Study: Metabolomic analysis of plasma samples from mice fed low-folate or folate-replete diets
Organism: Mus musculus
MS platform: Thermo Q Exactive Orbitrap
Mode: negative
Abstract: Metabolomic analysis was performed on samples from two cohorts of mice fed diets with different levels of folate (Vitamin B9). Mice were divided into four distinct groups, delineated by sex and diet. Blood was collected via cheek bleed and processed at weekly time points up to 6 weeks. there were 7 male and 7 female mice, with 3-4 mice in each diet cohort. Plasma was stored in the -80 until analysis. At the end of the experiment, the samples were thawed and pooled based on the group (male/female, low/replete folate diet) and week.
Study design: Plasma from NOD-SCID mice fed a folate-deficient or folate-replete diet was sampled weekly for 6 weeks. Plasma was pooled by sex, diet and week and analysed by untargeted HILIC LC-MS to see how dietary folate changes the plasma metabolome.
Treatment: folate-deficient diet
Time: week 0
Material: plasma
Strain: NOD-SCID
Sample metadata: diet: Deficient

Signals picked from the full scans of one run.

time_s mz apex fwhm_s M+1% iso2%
540 417.071 1.0e5 9 - -
540 152.044 1.0e5 10 - -
540 118.080 7.5e4 20 - -
540 397.117 5.9e4 13 - -
540 159.030 5.6e4 9 - -
540 323.088 5.3e4 12 - -
540 214.018 5.3e4 13 - -
540 861.555 4.9e4 7 - -
540 250.146 4.3e4 12 - -
541 283.114 4.8e5 9 - -
541 352.094 4.4e5 9 - -
541 189.089 3.6e5 10 - -
541 439.149 3.5e5 13 21 -
541 334.126 2.7e5 21 21 -
541 299.025 2.2e5 10 - -
541 563.165 1.5e5 12 - -
541 112.052 1.5e5 14 - -
541 461.078 1.1e5 10 - -
541 161.010 1.1e5 23 - -
541 191.068 8.7e4 18 - -
541 298.029 8.4e4 7 - -
541 100.986 7.3e4 13 - -
541 229.083 5.6e4 13 - -
541 284.268 5.1e4 69 - -
541 367.070 5.1e4 7 - -
541 135.045 4.2e4 10 - -
543 303.063 1.4e5 13 - -
543 268.104 6.6e4 6 - -
543 397.080 6.3e4 33 - -
543 384.120 4.3e4 16 - -
544 92.048 3.8e5 9 - -
544 310.115 3.6e5 12 22 -
544 159.067 1.2e5 15 - -
544 215.050 7.9e4 17 - -
544 84.009 5.4e4 9 - -
544 249.150 5.3e4 24 - -
544 198.955 5.1e4 12 - -
544 211.084 4.9e4 15 - -
545 125.018 2.0e5 12 - -
545 90.028 1.6e5 40 - -
545 83.014 1.5e5 18 - -
545 212.066 1.3e5 14 - -
545 471.080 8.2e4 13 - -
545 187.062 8.1e4 17 - -
545 520.157 6.8e4 9 - -
545 199.000 6.0e4 17 - -
545 157.037 5.5e4 13 - -
545 110.025 5.3e4 49 - -
545 170.119 5.0e4 12 - -
546 212.021 1.8e5 17 - -
546 205.053 1.5e5 23 - -
546 214.073 1.1e5 15 - -
546 228.081 9.5e4 8 - -
546 215.056 8.8e4 16 - -
546 214.811 8.6e4 14 - -
546 185.056 7.8e4 16 - -
546 116.973 7.6e4 8 - -
546 533.153 6.8e4 7 - -
546 936.623 6.8e4 10 - -
546 72.017 6.4e4 22 - -
546 843.564 6.1e4 15 - -
546 382.137 5.8e4 6 - -
546 185.155 5.8e4 58 - -
546 216.042 5.6e4 9 - -
547 176.044 2.4e5 13 - -
547 449.109 6.8e4 13 - -
547 299.099 6.0e4 8 - -
547 96.017 4.8e4 13 - -
547 182.965 4.6e4 16 - -
547 155.069 4.6e4 13 - -
547 116.929 4.6e4 13 - -
548 83.014 2.2e5 5 - -
548 176.826 1.8e5 10 - -
548 139.007 1.7e5 23 - -
548 118.981 1.4e5 13 - -
548 218.811 1.2e5 12 - -
548 462.097 6.4e4 9 - -
548 215.068 6.2e4 16 - -
548 261.150 6.0e4 50 - -
548 212.055 5.9e4 8 - -
548 86.033 5.3e4 10 - -
548 199.098 5.2e4 7 - -
548 222.805 5.1e4 12 - -
548 204.056 5.0e4 10 - -
548 895.595 4.8e4 13 - -
548 220.812 4.6e4 7 - -
548 256.990 4.1e4 7 - -
549 125.025 2.0e5 20 - -
549 463.094 1.8e5 17 - -
549 153.017 1.7e5 12 - -
549 215.047 1.6e5 12 - -
549 72.993 1.3e5 15 - -
549 255.822 1.2e5 9 - -
549 390.145 1.1e5 10 - -
549 257.820 9.8e4 8 - -
549 167.837 8.6e4 6 - -
549 307.085 8.3e4 18 - -
549 303.922 8.2e4 7 - -
549 341.896 6.4e4 7 - -
549 219.170 5.3e4 33 - -
